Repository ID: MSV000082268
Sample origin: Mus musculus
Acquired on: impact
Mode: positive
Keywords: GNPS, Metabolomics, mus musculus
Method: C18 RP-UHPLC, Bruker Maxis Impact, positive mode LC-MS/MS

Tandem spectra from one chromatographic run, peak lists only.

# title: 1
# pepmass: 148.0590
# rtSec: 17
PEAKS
61.013,14.1 84.044,100.0 84.083,11.6 85.049,7.7 102.056,7.7 104.056,3.2 133.031,3.2

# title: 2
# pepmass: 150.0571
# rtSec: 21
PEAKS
61.010,6.2 74.024,3.2 80.024,3.2 110.034,33.4 128.044,9.1 135.029,100.0 136.032,5.1

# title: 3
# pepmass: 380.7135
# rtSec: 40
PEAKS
136.061,11.9 145.096,4.8 162.076,24.0 173.091,3.8 188.056,15.9 192.051,15.2 206.065,11.5 234.061,17.0
252.072,100.0 253.074,4.4

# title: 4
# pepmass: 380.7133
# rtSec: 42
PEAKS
136.060,12.0 145.097,2.7 148.060,2.7 162.076,21.5 188.055,16.9 192.050,16.4 206.066,12.5 234.061,14.3
252.071,100.0 253.075,3.3

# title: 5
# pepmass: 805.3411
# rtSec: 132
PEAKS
129.101,41.3 213.086,10.5 226.118,14.6 244.128,22.1 344.127,8.3 373.170,9.9 433.176,36.1 585.250,9.5
716.291,8.0 805.341,100.0

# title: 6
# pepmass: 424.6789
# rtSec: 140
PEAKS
119.049,15.0 120.079,19.8 130.085,5.2 136.074,100.0 137.078,12.1 147.044,7.6 217.079,11.4 230.151,6.1
245.074,12.6 294.149,7.6

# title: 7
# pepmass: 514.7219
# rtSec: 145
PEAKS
70.065,19.4 110.072,37.2 187.108,100.0 188.111,15.8 201.123,18.0 221.102,16.0 229.121,13.8 249.099,13.9
253.091,27.8 267.107,23.3

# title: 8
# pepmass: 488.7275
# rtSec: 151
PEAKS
120.080,100.0 121.083,10.4 175.118,11.8 177.102,12.0 255.144,34.5 272.171,7.8 276.132,6.9 288.082,11.0
343.209,22.8 458.237,13.4

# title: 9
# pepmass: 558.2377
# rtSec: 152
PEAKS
110.072,22.8 141.100,11.1 169.097,12.3 187.107,100.0 189.086,20.6 199.108,13.8 217.082,22.4 227.102,15.1
253.094,13.0 298.138,13.4

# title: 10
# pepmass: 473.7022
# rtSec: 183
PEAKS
110.070,10.3 136.074,100.0 137.078,7.9 156.076,30.2 193.097,11.1 201.123,8.2 221.091,7.7 235.117,17.5
253.128,25.0 265.117,8.5

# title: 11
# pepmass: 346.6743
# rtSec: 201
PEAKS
86.097,12.7 110.070,20.0 120.078,19.7 130.062,5.1 156.078,6.6 159.092,8.6 170.059,7.0 183.148,4.9
185.114,100.0 186.116,6.6

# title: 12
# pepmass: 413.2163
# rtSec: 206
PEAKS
86.097,13.8 110.072,5.6 120.080,100.0 121.083,7.6 158.093,10.6 165.103,10.9 175.118,20.7 214.156,6.3
273.118,6.9 290.148,7.2

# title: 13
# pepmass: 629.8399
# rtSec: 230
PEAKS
86.098,8.6 173.127,30.4 201.122,44.8 229.154,100.0 230.157,14.3 314.205,21.0 316.186,22.1 401.238,9.4
464.264,8.4 534.216,9.2

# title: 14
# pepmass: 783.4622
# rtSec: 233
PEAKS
270.108,53.9 341.182,29.2 369.176,44.8 370.179,7.6 482.260,7.2 500.271,100.0 501.275,25.8 553.299,6.9
652.367,11.5 783.462,32.1

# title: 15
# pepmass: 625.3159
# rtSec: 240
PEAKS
393.970,2.6 455.988,2.3 475.993,2.9 477.989,4.2 540.005,12.7 541.008,2.4 558.016,4.4 622.029,100.0
623.031,25.7

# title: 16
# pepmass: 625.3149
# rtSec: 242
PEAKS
393.969,2.4 413.976,2.2 455.988,2.2 475.992,3.0 477.989,4.7 540.006,12.7 541.007,2.1 558.016,4.4
622.029,100.0 623.032,27.9

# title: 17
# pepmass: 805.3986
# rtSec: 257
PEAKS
120.080,100.0 187.107,74.8 215.102,67.9 233.164,22.0 262.151,12.1 362.170,69.0 363.174,12.9 425.213,12.1
554.263,17.4 717.317,22.9

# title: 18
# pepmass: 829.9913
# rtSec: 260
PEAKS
204.132,25.3 308.194,15.7 317.219,18.4 421.279,17.6 599.265,48.1 684.357,17.7 712.349,33.5 737.493,43.0
738.493,17.3 829.991,100.0

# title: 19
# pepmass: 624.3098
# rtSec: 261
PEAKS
185.163,2.2 247.110,4.6 393.970,2.5 455.988,2.6 475.992,2.9 477.989,5.0 540.006,12.2 558.016,4.4
622.029,100.0

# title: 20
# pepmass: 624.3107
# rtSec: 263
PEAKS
393.970,2.0 475.994,2.1 477.988,3.7 540.006,10.4 558.016,3.8 622.029,100.0

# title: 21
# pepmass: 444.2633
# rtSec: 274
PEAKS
155.069,6.1 159.115,5.0 161.132,5.8 213.160,4.9 227.178,4.9 261.149,7.3 275.163,5.6 371.257,100.0
372.260,20.8 389.269,9.0

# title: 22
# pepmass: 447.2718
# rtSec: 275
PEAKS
243.086,16.8 371.259,14.5 372.261,8.6 373.268,5.9 378.149,13.0 429.252,7.7 445.254,6.2 447.273,100.0

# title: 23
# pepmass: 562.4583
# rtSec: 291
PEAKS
355.261,3.0 414.339,14.3 415.347,4.3 432.347,7.2 447.248,3.8 465.253,5.1 544.451,17.4 545.447,6.8
547.287,5.9 562.458,100.0

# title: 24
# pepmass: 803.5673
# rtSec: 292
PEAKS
323.236,5.9 341.247,100.0 342.250,24.5 343.254,3.3 355.263,5.9 359.257,50.0 360.261,11.4 373.272,4.1
377.269,4.8 412.305,5.7

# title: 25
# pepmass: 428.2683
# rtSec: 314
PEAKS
145.100,4.6 213.163,7.9 227.178,4.8 245.152,5.6 337.252,5.1 355.263,100.0 356.266,25.8 373.273,5.0
393.208,6.4 411.221,15.0

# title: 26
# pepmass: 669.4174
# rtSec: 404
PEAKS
622.029,5.2 669.420,100.0

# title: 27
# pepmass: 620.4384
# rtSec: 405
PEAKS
331.954,10.5 393.969,23.0 413.976,11.9 415.974,14.5 455.987,17.5 475.993,20.6 477.989,38.8 540.005,100.0
541.010,13.1 558.015,34.2

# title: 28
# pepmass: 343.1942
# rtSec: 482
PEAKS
211.063,3.6 343.193,100.0

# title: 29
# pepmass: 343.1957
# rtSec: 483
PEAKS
165.021,2.7 169.016,3.0 171.033,3.7 211.066,2.7 343.195,100.0

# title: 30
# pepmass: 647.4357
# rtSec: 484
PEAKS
343.194,100.0 344.199,20.4 345.196,2.5 361.205,20.6 362.208,4.1

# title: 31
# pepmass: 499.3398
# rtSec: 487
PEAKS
481.329,3.3 497.281,3.0 497.325,4.2 499.339,100.0
